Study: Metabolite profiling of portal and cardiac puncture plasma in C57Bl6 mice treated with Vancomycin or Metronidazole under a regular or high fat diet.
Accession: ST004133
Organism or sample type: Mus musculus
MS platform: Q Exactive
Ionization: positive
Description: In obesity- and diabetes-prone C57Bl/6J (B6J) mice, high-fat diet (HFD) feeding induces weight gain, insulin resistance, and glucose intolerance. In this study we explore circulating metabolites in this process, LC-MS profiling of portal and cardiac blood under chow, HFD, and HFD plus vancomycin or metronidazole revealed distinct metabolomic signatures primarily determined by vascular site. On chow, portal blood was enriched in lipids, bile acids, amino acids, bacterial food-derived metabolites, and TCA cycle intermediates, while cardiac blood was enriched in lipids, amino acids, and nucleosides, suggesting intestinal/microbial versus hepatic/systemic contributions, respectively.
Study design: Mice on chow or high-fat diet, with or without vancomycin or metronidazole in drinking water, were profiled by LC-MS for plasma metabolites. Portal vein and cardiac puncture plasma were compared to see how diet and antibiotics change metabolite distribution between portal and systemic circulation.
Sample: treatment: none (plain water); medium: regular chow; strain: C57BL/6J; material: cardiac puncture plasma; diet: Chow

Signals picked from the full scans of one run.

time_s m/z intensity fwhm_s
102 418.277 4.0e5 8
102 355.260 3.7e5 2
102 639.402 2.5e5 3
102 606.345 2.2e5 5
102 620.359 4.4e5 4
102 453.243 2.8e5 4
102 634.447 1.6e6 5
102 413.214 4.0e5 8
103 353.245 1.7e6 3
103 517.334 1.5e6 3
103 474.303 1.4e6 5
103 413.250 1.0e6 3
103 317.193 1.0e6 4
103 499.323 9.7e5 3
103 539.316 5.9e5 4
103 449.146 5.3e5 5
103 620.431 4.5e5 4
103 692.415 2.0e5 4
103 325.250 1.9e5 2
103 440.231 1.9e5 3
103 399.235 1.6e6 3
103 488.319 1.6e6 5
103 458.271 1.1e6 3
103 334.220 9.4e5 5
103 157.049 5.1e5 5
103 313.319 5.1e5 5
103 362.251 4.7e5 3
103 646.535 4.5e5 3
103 522.236 4.5e5 4
103 345.224 4.1e5 5
103 678.399 2.9e5 3
103 180.101 2.1e5 4
103 465.243 9.1e5 5
103 478.202 2.4e5 4
103 541.274 2.0e5 3
103 439.227 8.7e5 3
103 448.323 6.7e5 4
103 294.152 6.2e5 5
103 671.266 5.4e5 4
103 611.371 4.6e5 3
103 320.204 2.9e5 7
103 502.262 2.4e5 7
103 345.261 2.0e5 3
104 277.126 2.9e6 5
104 431.297 9.6e5 5
104 203.090 8.1e5 4
104 650.639 6.4e5 4
104 313.235 4.4e5 5
104 331.245 4.2e5 4
104 399.271 3.9e5 5
104 400.238 3.4e5 3
104 348.235 3.2e5 7
104 390.245 2.6e5 5
104 571.380 5.8e5 4
104 285.288 1.5e6 4
104 511.285 1.2e6 4
104 385.219 1.0e6 3
104 546.360 4.8e5 5
104 608.423 3.1e5 4
104 388.266 2.3e5 4
104 273.215 2.2e5 3
104 255.063 2.1e5 3
104 374.251 2.1e5 5
104 438.215 2.1e5 3
104 471.292 2.8e6 3
104 648.624 1.8e6 3
104 421.260 1.1e6 3
104 518.329 9.1e5 4
104 430.240 5.9e5 3
104 371.204 5.2e5 3
104 630.613 4.9e5 3
104 451.227 4.8e5 3
104 425.212 4.4e5 3
104 411.234 3.7e5 5
104 646.608 2.5e5 2
104 655.270 2.4e5 4
104 189.077 2.2e5 2
105 425.249 4.1e5 5
105 657.250 3.6e5 3
105 238.179 3.4e5 4
105 239.090 3.0e5 3
105 138.054 2.5e5 2
105 497.269 2.4e6 3
105 267.170 1.9e6 3
105 360.235 1.8e6 4
105 256.189 1.7e6 4
105 317.230 1.3e6 3
105 622.608 1.3e6 3
105 420.293 9.5e5 3
105 299.219 9.4e5 4
105 592.401 8.5e5 3
105 403.266 7.7e5 5
105 437.212 7.3e5 4
105 385.255 6.5e5 3
105 329.147 5.0e5 5
105 388.157 4.6e5 4
105 411.196 4.4e5 3
105 390.291 4.1e5 2
105 265.102 4.0e5 3
105 636.624 3.9e5 3
105 620.592 3.7e5 3
105 174.148 3.5e5 3
105 297.203 3.5e5 6
105 211.108 3.5e5 3
105 621.596 2.5e5 3
105 302.230 2.4e5 6
105 243.194 1.9e5 6
105 392.225 1.8e6 3
105 375.198 9.6e5 3
105 156.137 9.6e5 3
105 346.220 8.4e5 5
105 389.250 8.3e5 3
105 398.191 8.3e5 3
105 218.137 7.6e5 9
105 543.349 5.5e5 2
105 604.598 3.9e5 2
105 397.218 3.3e5 6
105 129.090 3.3e5 6
105 120.044 2.9e5 3
105 401.338 2.3e5 3
105 217.142 2.3e5 3
105 287.219 2.1e5 3
106 461.271 2.4e6 3
106 447.256 2.2e6 3
106 178.085 1.6e6 3
106 483.253 1.5e6 4
106 246.168 6.3e5 5
106 242.173 3.7e5 3
106 279.111 3.6e5 5
106 347.204 3.6e5 4
106 157.121 2.7e5 5
106 269.209 2.5e5 3
106 583.341 2.1e5 5
106 560.229 1.9e5 3
106 389.287 1.7e6 3
106 371.276 1.6e6 3
106 432.189 1.4e6 3
106 406.277 1.1e6 3
106 371.240 1.1e6 3
106 357.224 8.3e5 3
106 364.230 7.9e5 4
106 361.183 6.8e5 3
106 332.204 6.6e5 5
106 490.298 6.6e5 2
106 375.235 6.4e5 4
106 237.147 6.4e5 6
106 564.370 5.3e5 3
106 258.168 5.2e5 2
106 139.111 4.2e5 4
106 423.196 3.7e5 4
106 253.178 3.2e5 5
106 255.194 3.1e5 5
106 235.131 2.8e5 3
106 385.292 2.8e5 3
106 357.188 2.7e5 2
106 124.111 2.6e5 3
106 152.106 2.4e5 3
106 210.111 2.3e5 2
106 309.204 2.3e5 3
106 123.116 2.0e5 8
106 292.152 1.9e5 2
106 417.282 1.1e6 5
106 378.209 9.2e5 3
106 185.116 6.4e5 3
106 256.116 4.2e5 3
106 470.241 3.9e5 3
106 210.148 3.6e5 3
106 306.225 3.5e5 3
106 249.147 3.2e5 5
106 197.152 2.0e5 4
106 375.271 1.9e6 3
106 357.261 1.9e6 3
106 350.214 9.1e5 3
106 273.204 9.0e5 3
106 392.261 8.2e5 3
106 318.188 4.8e5 3
106 409.180 3.9e5 3
106 272.184 2.9e5 5
106 195.137 2.7e5 5
106 347.167 2.5e5 3
107 241.178 2.8e6 5
107 327.214 7.9e5 5
107 228.158 7.6e5 4
107 641.255 7.3e5 10
107 315.178 7.1e5 10
107 631.234 5.2e5 3
107 311.182 4.8e5 5
107 203.127 4.7e5 3
107 378.246 4.6e5 3
107 295.188 4.6e5 4
107 251.126 4.3e5 6
107 325.198 4.2e5 5
107 301.162 4.1e5 5
107 423.211 4.1e5 2
107 364.194 3.4e5 3
107 666.634 2.3e5 2
107 390.209 1.6e6 3
107 469.238 1.5e6 4
107 276.215 1.5e6 4
107 406.313 1.5e6 4
